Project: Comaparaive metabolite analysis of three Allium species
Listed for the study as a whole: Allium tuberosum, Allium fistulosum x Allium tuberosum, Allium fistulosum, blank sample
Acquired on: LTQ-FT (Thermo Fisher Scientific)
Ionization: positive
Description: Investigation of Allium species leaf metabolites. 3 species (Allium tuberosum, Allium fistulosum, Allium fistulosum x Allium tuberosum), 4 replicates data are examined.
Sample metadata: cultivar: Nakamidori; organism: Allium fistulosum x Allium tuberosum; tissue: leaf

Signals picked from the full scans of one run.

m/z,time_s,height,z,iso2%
1011.470,1773,5.0e4,-,-
455.120,1773,1.9e4,-,-
610.228,1774,6.2e4,1,-
142.097,1774,4.4e4,-,-
264.090,1774,3.6e4,-,-
907.299,1774,2.1e4,-,-
381.035,1776,3.7e4,-,-
539.620,1778,1.9e4,-,-
204.051,1782,8.9e4,-,-
249.206,1783,2.9e4,-,-
811.376,1783,2.1e4,-,-
469.353,1785,6.0e4,-,-
589.066,1785,5.1e4,-,-
204.052,1785,3.7e4,-,-
474.148,1785,3.5e4,-,-
348.973,1785,3.2e4,-,-
619.019,1785,2.1e4,-,-
474.128,1785,1.9e4,-,-
258.088,1787,5.5e4,-,-
595.133,1787,5.1e4,-,-
620.015,1787,3.8e4,-,-
999.508,1787,3.7e4,2,-
204.048,1789,2.6e4,-,-
469.964,1790,6.6e4,-,-
163.026,1790,6.3e4,-,-
537.149,1790,3.0e4,-,-
578.310,1790,2.8e4,-,-
610.303,1790,1.7e4,-,-
618.020,1792,9.9e4,-,-
497.029,1792,5.5e4,-,-
303.976,1792,4.1e4,-,-
142.097,1792,3.7e4,-,-
811.435,1792,2.6e4,-,-
380.023,1792,1.4e4,-,-
810.374,1794,5.6e4,2,-
818.412,1794,2.6e4,-,-
610.260,1796,1.7e4,-,-
266.232,1799,3.0e4,-,-
269.814,1801,1.9e4,-,-
1123.674,1801,1.7e4,-,-
376.032,1803,2.2e4,-,-
539.610,1805,2.0e4,-,-
376.042,1807,4.5e4,-,-
249.206,1807,2.9e4,-,-
315.096,1807,2.6e4,-,-
661.358,1807,2.5e4,-,-
224.012,1808,8.1e4,-,-
358.165,1808,4.2e4,-,-
628.193,1808,1.7e4,-,-
609.310,1808,1.4e4,-,-
282.101,1812,9.2e4,-,-
243.071,1812,4.1e4,-,-
242.074,1813,3.9e4,-,-
581.186,1815,2.3e4,-,-
810.432,1817,5.1e4,-,-
223.064,1817,4.8e4,-,-
539.617,1817,2.3e4,-,-
818.913,1817,2.0e4,-,-
1123.676,1817,2.0e4,-,-
1120.726,1817,1.9e4,-,-
241.071,1817,1.8e4,-,-
224.012,1819,9.8e4,-,-
419.190,1819,2.8e4,-,-
457.115,1821,2.1e4,-,-
480.157,1823,2.0e4,-,-
236.184,1824,5.6e4,-,-
142.097,1824,4.1e4,-,-
610.303,1824,1.5e4,-,-
249.206,1828,2.6e4,-,-
242.077,1828,2.2e4,-,-
309.997,1830,1.6e4,-,-
327.057,1832,5.1e4,-,-
637.321,1833,2.0e4,-,-
540.946,1835,5.7e4,-,-
142.097,1835,3.8e4,-,-
224.012,1837,1.0e5,-,-
301.042,1837,3.7e4,-,-
539.614,1837,2.3e4,-,-
380.023,1837,1.8e4,-,-
500.157,1839,5.5e4,-,-
539.624,1839,2.4e4,-,-
195.088,1839,1.7e4,-,-
316.092,1841,4.6e4,-,-
332.279,1841,4.4e4,-,-
810.343,1841,1.8e4,2,-
308.000,1843,2.2e4,-,-
377.041,1845,7.1e4,1,-
163.025,1845,2.0e4,-,-
628.194,1845,1.8e4,-,-
347.085,1847,3.7e4,-,-
142.097,1851,4.8e4,-,-
266.232,1851,3.1e4,-,-
541.281,1851,2.5e4,-,-
376.032,1851,2.2e4,-,-
359.743,1851,2.1e4,-,-
243.071,1853,4.2e4,-,-
505.099,1855,3.7e4,-,-
358.165,1855,3.5e4,-,-
284.097,1857,2.1e4,-,-
198.185,1857,1.5e4,-,-
